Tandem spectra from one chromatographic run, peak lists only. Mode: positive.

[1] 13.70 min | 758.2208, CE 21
149.0448 10.4%; 167.0552 3.7%; 184.0736 4.7%; 221.0844 7.6%; 239.0949 3.6%; 281.0521 16.4%; 299.0614 31.7%; 341.0174 7.3%
355.0701 14.2%; 359.0282 15.1%; 369.3514 6.9%; 389.3072 3.2%; 389.3390 63.6%; 390.3418 17.4%; 415.0364 17.6%; 429.0885 13.5%
503.1065 12.7%; 758.2222 100.0%

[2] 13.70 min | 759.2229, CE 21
149.0446 5.8%; 281.0513 7.6%; 282.0515 5.7%; 299.0615 18.0%; 300.0626 11.1%; 341.0203 5.5%; 355.0706 10.2%; 356.0714 6.4%
359.0282 8.3%; 360.0256 5.0%; 389.3388 26.3%; 390.3424 19.4%; 416.0365 7.6%; 429.0882 5.5%; 430.0912 8.5%; 503.1057 5.1%
504.1080 8.9%; 759.2225 100.0%

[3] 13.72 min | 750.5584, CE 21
88.1120 100.0%; 750.5579 53.4%

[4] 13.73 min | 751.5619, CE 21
88.1120 100.0%; 89.1154 13.3%; 751.5617 71.5%

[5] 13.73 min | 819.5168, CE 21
96.9565 67.5%; 114.8541 64.3%; 150.1279 76.9%; 156.1751 100.0%; 268.1782 72.9%; 489.0914 80.9%; 635.5259 83.2%

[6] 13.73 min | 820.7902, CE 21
100.0147 75.4%; 142.9178 81.9%; 246.8163 67.5%; 413.2667 100.0%; 430.9129 77.7%; 435.9513 88.2%; 478.3424 68.9%; 572.5592 79.5%
643.2641 78.2%; 706.7668 73.7%; 754.7151 87.0%; 802.3280 76.1%

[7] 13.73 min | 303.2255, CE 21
84.0406 6.5%; 102.1276 100.0%; 285.6928 7.3%

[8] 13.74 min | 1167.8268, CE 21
221.0843 25.7%; 225.0430 16.8%; 239.0952 11.4%; 281.0518 19.2%; 283.0471 9.4%; 299.0619 25.3%; 327.3961 9.3%; 355.0701 54.5%
356.0703 15.8%; 357.0677 18.5%; 359.0295 13.0%; 409.0271 9.0%; 429.0869 19.6%; 430.0888 12.6%; 817.8658 9.3%; 840.7120 8.6%
1158.8086 9.6%; 1167.8245 100.0%

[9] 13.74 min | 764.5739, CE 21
102.1276 100.0%; 764.5739 34.3%

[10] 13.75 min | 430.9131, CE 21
60.0808 7.0%; 64.9774 14.6%; 98.9841 4.1%; 158.9640 100.0%; 168.8457 2.9%; 269.7842 2.9%; 311.2943 3.5%; 366.1877 2.9%
388.8585 3.8%; 391.3043 3.1%; 411.8098 2.7%; 416.4584 3.1%; 430.9148 24.9%

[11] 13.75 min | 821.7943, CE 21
190.1211 52.2%; 240.8072 53.3%; 335.8837 56.4%; 378.6826 49.6%; 384.0737 50.0%; 413.2671 100.0%; 433.1308 53.3%; 821.7962 77.9%

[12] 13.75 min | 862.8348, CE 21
92.0001 5.5%; 102.1276 100.0%; 154.8717 5.5%; 200.2010 33.0%; 219.0838 7.5%; 418.8779 5.2%; 420.0437 5.6%

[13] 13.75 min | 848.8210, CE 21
186.1849 100.0%; 221.0224 44.7%; 356.3239 51.1%; 621.7086 69.3%; 712.9884 52.1%

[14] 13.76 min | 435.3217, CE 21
53.9792 23.6%; 56.9512 21.6%; 120.0313 23.3%; 137.9928 24.8%; 169.8659 20.9%; 200.7996 22.9%; 202.0902 39.6%; 278.1324 23.5%
384.3495 23.6%; 435.3250 100.0%

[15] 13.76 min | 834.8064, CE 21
119.8862 32.2%; 172.1699 100.0%; 299.0613 44.0%; 355.0707 73.5%; 356.0688 60.3%; 357.0672 91.0%; 421.7761 36.6%; 777.3162 37.1%
834.8132 48.0%

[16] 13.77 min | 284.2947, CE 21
284.0552 1.1%; 284.2946 100.0%

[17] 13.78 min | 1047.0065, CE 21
135.0334 4.2%; 241.9492 4.5%; 335.6608 4.0%; 492.7671 4.3%; 557.4504 4.4%; 579.0525 4.3%; 764.1242 5.1%; 813.3951 5.1%
1047.0050 100.0%

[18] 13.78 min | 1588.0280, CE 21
160.6163 61.6%; 162.1661 60.5%; 225.4148 64.9%; 317.3441 64.6%; 423.1388 70.8%; 445.9462 84.4%; 657.2809 82.5%; 914.6022 91.3%
934.9178 76.5%; 1066.9917 66.5%; 1211.5511 78.0%; 1308.4535 100.0%; 1369.7058 77.5%

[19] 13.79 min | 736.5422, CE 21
92.0818 3.4%; 100.9407 2.6%; 122.9481 3.4%; 124.1066 3.6%; 144.9345 3.4%; 161.8601 4.0%; 208.1247 3.0%; 378.1783 3.1%
495.2674 4.2%; 495.6510 3.3%; 544.4458 3.3%; 551.3274 11.6%; 607.3910 12.7%; 663.4531 16.4%; 715.7889 3.1%; 736.5418 100.0%

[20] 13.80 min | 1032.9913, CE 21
275.7740 7.7%; 499.2996 8.8%; 536.0013 8.9%; 573.4966 7.9%; 699.3591 8.1%; 856.8084 9.7%; 1032.9890 100.0%

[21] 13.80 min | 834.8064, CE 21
174.9706 76.2%; 180.0795 78.0%; 355.0688 95.2%; 357.0685 97.5%; 369.6710 77.5%; 410.8825 93.7%; 491.8487 75.3%; 611.3401 90.4%
716.7118 100.0%; 801.5804 74.6%

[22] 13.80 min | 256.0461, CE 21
125.1072 7.2%; 194.0092 52.6%; 256.0461 100.0%

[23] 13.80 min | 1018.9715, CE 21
217.7837 7.6%; 236.9424 7.4%; 358.8334 8.0%; 374.2163 9.7%; 414.4719 7.1%; 471.2496 7.2%; 561.0872 8.9%; 570.2218 8.5%
806.9646 8.8%; 969.6837 8.8%; 1002.5301 9.9%; 1018.9807 100.0%

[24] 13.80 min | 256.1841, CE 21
88.0758 0.5%; 125.1072 0.6%; 194.0093 5.0%; 256.1841 100.0%

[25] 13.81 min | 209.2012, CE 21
149.0232 4.4%; 209.2010 100.0%

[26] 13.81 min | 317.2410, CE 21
88.9008 8.4%; 102.1276 100.0%; 160.9309 8.6%; 284.0760 8.4%

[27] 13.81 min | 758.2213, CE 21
149.0451 20.8%; 158.9642 18.8%; 184.0731 100.0%; 209.1228 14.5%; 281.0519 21.2%; 282.0490 15.2%; 299.0621 49.5%; 301.0595 21.6%
416.0397 16.9%; 417.0368 20.2%; 429.0887 20.6%; 431.0877 27.1%; 469.0533 14.9%; 505.1057 18.1%; 575.2651 13.9%; 630.9122 17.6%

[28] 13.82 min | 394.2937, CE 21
53.0288 64.3%; 150.0262 100.0%; 209.1181 76.7%; 223.8484 48.6%; 345.8568 55.3%; 346.8990 59.3%

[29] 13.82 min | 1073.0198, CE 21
159.8240 3.6%; 186.1981 3.8%; 486.5226 3.9%; 772.6871 4.8%; 1066.5062 4.2%; 1073.0184 100.0%

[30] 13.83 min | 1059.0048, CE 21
165.9618 6.9%; 203.0851 33.0%; 266.9759 7.4%; 333.8341 6.8%; 445.0567 6.7%; 526.3043 7.2%; 566.4410 7.3%; 848.4518 8.5%
1059.0023 100.0%

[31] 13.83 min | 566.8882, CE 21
63.0434 30.6%; 66.9122 27.0%; 116.1200 28.2%; 158.9641 100.0%; 175.1895 30.8%; 282.2791 62.7%; 283.2818 67.2%; 299.3063 57.4%
300.3087 55.9%; 310.3101 74.3%; 311.3136 79.9%; 328.3400 44.9%; 393.0917 30.5%; 430.9140 72.1%

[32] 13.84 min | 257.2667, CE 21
61.9875 0.8%; 123.8540 0.8%; 195.0128 2.8%; 196.0061 1.3%; 257.2669 100.0%

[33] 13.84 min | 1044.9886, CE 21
127.8158 5.1%; 161.6613 5.1%; 200.3685 5.8%; 861.1528 5.2%; 867.1624 5.6%; 1044.9935 100.0%

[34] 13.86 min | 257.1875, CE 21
175.8813 1.1%; 186.0030 1.0%; 193.7856 1.1%; 194.0099 1.3%; 195.0127 3.8%; 196.0049 1.4%; 257.1876 100.0%

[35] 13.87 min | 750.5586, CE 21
88.1121 100.0%; 750.5583 53.3%

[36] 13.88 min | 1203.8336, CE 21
221.0849 18.6%; 223.0643 4.9%; 225.0426 10.4%; 239.0958 9.6%; 281.0505 14.3%; 285.0085 6.2%; 299.0620 16.1%; 341.0182 8.1%
355.0699 44.6%; 356.0710 15.6%; 359.0276 12.7%; 369.1202 6.8%; 429.0883 14.8%; 430.0877 8.4%; 503.1076 5.8%; 620.8914 5.0%
668.6649 6.0%; 1203.8312 100.0%

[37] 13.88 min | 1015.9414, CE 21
251.9851 2.8%; 263.0204 3.2%; 271.7479 2.6%; 435.8624 2.5%; 437.1666 2.6%; 441.9678 3.0%; 603.5342 13.5%; 604.5383 23.3%
688.6287 5.5%; 715.6609 16.0%; 716.6628 44.2%; 744.6934 3.9%; 956.6675 3.0%; 1015.9446 100.0%

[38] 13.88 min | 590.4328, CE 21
102.1276 100.0%; 130.1581 16.6%; 166.1282 18.7%; 171.2069 18.1%; 266.1213 15.9%; 590.4301 45.4%

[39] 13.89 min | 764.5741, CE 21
102.1277 100.0%; 764.5741 37.0%

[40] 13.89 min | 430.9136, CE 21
60.0809 10.1%; 64.9775 12.4%; 98.9841 5.6%; 158.9641 100.0%; 202.2166 2.9%; 388.0503 2.7%; 430.9147 15.4%

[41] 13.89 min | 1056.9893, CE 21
121.9571 6.0%; 140.0758 6.2%; 178.1739 5.5%; 953.7651 6.4%; 1056.9894 100.0%

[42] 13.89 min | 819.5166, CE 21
134.0482 55.5%; 135.0278 65.8%; 138.1129 62.8%; 150.1193 53.8%; 156.1749 100.0%; 404.0095 68.5%; 429.2381 85.7%; 583.2192 66.8%
609.0740 65.0%; 638.3729 59.6%

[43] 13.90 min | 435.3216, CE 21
65.0721 34.1%; 76.0554 33.9%; 113.9016 31.6%; 211.1598 38.8%; 233.1416 32.8%; 347.7284 34.7%; 367.7493 36.7%; 401.1496 40.7%
435.3262 100.0%

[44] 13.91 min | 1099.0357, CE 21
177.9665 10.4%; 217.8921 10.0%; 233.8524 9.7%; 278.0761 7.8%; 330.8359 8.4%; 335.1484 7.7%; 349.7616 8.0%; 487.8336 8.3%
604.5800 9.3%; 736.9591 10.1%; 856.6216 8.2%; 1099.0366 100.0%

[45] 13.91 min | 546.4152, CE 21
74.9757 44.1%; 92.0134 41.8%; 126.8952 44.0%; 140.1103 44.7%; 156.1384 100.0%; 163.9701 40.7%; 222.1776 49.8%; 235.2267 40.7%
241.7935 48.2%; 459.0187 41.8%

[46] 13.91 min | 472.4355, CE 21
88.0193 40.9%; 102.1278 100.0%; 215.0085 41.6%; 301.3452 41.1%; 393.7953 40.1%; 407.0450 39.6%; 413.8244 41.7%

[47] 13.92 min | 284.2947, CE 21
202.0897 0.6%; 284.2946 100.0%

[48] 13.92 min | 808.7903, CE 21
143.9628 83.6%; 263.8938 84.6%; 293.2970 100.0%; 360.2169 83.6%; 777.4878 90.8%

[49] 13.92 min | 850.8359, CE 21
102.1277 100.0%; 122.0929 29.2%; 170.1542 36.2%; 240.1774 32.9%; 312.8443 30.2%; 360.2319 30.3%; 449.2029 34.5%; 465.2936 41.3%
503.5656 34.5%; 577.5154 48.4%

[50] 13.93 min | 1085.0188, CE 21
226.7599 13.4%; 279.9258 12.1%; 284.1472 13.0%; 290.1772 12.0%; 528.1279 13.1%; 621.1240 13.7%; 800.3928 15.4%; 1069.7371 13.0%
1085.0186 100.0%

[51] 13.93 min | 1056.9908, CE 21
158.9863 94.6%; 224.2107 84.7%; 372.6531 97.1%; 449.8468 94.6%; 515.2886 94.9%; 546.5127 89.1%; 581.5808 100.0%

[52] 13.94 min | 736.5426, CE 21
78.0990 2.6%; 190.9308 2.5%; 192.9921 3.0%; 314.3280 2.9%; 332.6545 3.2%; 406.3704 2.8%; 495.2633 6.7%; 551.3278 10.3%
570.7737 3.1%; 607.3879 16.7%; 663.4538 13.7%; 736.5422 100.0%

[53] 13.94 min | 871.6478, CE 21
99.2383 11.5%; 179.3272 9.6%; 209.2012 100.0%; 736.7443 13.1%

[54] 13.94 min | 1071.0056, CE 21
163.1176 13.7%; 173.1483 13.7%; 216.8511 13.5%; 228.1147 12.8%; 324.9841 15.3%; 849.2358 15.5%; 1071.0111 100.0%

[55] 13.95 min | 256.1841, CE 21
88.0757 0.7%; 125.1073 0.7%; 174.1060 0.5%; 194.0092 4.9%; 256.1841 100.0%

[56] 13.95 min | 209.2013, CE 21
149.0233 4.4%; 209.2011 100.0%

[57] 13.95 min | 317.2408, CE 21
63.0588 8.4%; 100.0337 9.9%; 102.1276 100.0%; 162.8551 8.2%; 243.0599 8.5%; 258.9911 8.8%

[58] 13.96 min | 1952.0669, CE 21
305.8533 89.4%; 458.3708 91.3%; 503.3141 100.0%; 655.3691 91.3%; 725.4114 99.4%; 755.8378 88.7%; 987.7432 92.6%

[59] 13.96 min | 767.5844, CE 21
102.1277 100.0%; 103.1310 28.5%; 123.9630 13.9%; 156.0237 12.7%; 442.1866 13.4%; 767.5831 56.3%

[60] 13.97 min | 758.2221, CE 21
118.1043 2.8%; 149.0448 7.3%; 184.0732 2.7%; 221.0847 6.5%; 239.0946 6.0%; 281.0514 12.7%; 299.0614 21.7%; 341.0177 6.5%
344.9761 4.0%; 355.0713 13.2%; 359.0292 12.1%; 415.0364 16.0%; 429.0889 13.3%; 465.1804 3.0%; 503.1073 11.6%; 541.2222 2.8%
594.7170 2.9%; 758.2217 100.0%

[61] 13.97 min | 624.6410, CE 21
74.8798 7.5%; 82.0104 7.3%; 88.1120 100.0%; 89.0042 6.4%; 203.0855 38.4%; 221.0850 13.1%; 512.1171 8.0%; 537.5351 11.5%
565.5647 31.9%; 569.3210 8.3%; 624.6349 63.6%

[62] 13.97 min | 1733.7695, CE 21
677.4648 89.4%; 750.9653 91.2%; 909.2117 87.5%; 957.4463 90.5%; 985.4579 91.6%; 1211.3958 93.7%; 1415.4347 93.1%; 1661.3248 93.8%
1662.2369 100.0%; 1683.8680 86.9%

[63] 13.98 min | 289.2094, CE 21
54.6979 10.5%; 59.2662 11.2%; 65.7422 9.7%; 67.5114 10.5%; 72.7278 11.8%; 74.7263 10.4%; 85.8411 9.7%; 88.1120 100.0%
90.7203 10.4%; 93.6253 10.4%; 93.8400 10.6%; 100.8648 12.3%; 108.0955 12.9%; 121.4755 10.7%; 159.4124 12.1%; 199.4042 10.3%
264.6808 10.6%

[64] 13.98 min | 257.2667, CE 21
51.0601 0.8%; 194.0099 1.1%; 195.0121 1.8%; 196.0060 1.5%; 257.2668 100.0%

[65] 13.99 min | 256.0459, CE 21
88.0758 6.4%; 125.1072 6.7%; 194.0092 68.1%; 256.0461 100.0%

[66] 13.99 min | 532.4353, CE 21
142.1228 100.0%; 173.9649 22.5%; 228.8516 25.3%; 239.9224 23.2%; 253.2677 22.2%; 259.2614 22.1%; 327.7653 21.5%; 518.4503 34.6%

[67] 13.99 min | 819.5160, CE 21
89.0598 100.0%; 120.9875 79.8%; 254.0739 84.2%; 660.9968 73.9%; 707.4743 81.2%

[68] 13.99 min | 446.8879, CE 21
50.0749 32.4%; 106.9280 28.8%; 149.0230 48.8%; 174.9379 100.0%; 201.9404 29.1%; 217.2192 29.2%; 305.8874 30.9%; 446.8906 38.7%

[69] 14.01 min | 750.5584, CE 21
88.1121 100.0%; 750.5585 58.4%

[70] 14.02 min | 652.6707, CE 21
88.1120 100.0%; 211.0964 6.6%; 235.9720 6.5%; 246.1665 6.1%; 246.1870 5.4%; 276.7610 6.4%; 500.7570 6.9%; 577.5731 6.3%
652.6705 15.8%

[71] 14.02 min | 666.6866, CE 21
76.9095 3.9%; 85.0087 3.8%; 102.1277 100.0%; 118.9400 4.2%; 121.8835 4.2%; 125.8276 4.0%; 134.9485 4.9%; 286.0879 4.9%
329.7229 5.0%; 446.0499 4.4%; 497.2710 6.1%; 565.5672 11.3%; 593.6023 5.0%; 594.3751 4.3%; 610.4064 5.2%; 666.6890 24.9%

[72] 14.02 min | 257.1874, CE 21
150.1167 1.1%; 150.1239 0.9%; 195.0126 3.0%; 202.0897 1.2%; 257.1874 100.0%

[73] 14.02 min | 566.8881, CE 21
125.9133 26.2%; 158.9641 89.8%; 175.1040 24.0%; 282.2788 53.1%; 282.2978 34.6%; 283.2816 40.8%; 299.3058 51.2%; 300.3103 39.1%
310.3099 45.8%; 311.3135 100.0%; 327.3377 41.3%; 328.3409 47.1%; 350.7070 27.0%; 416.1014 26.4%; 430.9132 40.6%; 518.4188 26.9%

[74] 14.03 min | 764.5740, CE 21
102.1277 100.0%; 764.5740 38.4%

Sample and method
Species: Homo sapiens; human cytomegalovirus
Acquired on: Thermo Orbitrap Exploris 240
Preparation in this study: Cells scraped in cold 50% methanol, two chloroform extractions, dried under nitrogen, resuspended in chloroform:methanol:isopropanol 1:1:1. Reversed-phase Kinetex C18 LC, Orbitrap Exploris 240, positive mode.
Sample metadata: material: cultured primary fibroblast cells; dose: 100 ug/mL; method: positive mode, reversed phase C18; time: 72 hours post infection; strain: primary human foreskin fibroblasts (HFF); treatment: HCMV infection with phosphonoacetic acid
Dataset: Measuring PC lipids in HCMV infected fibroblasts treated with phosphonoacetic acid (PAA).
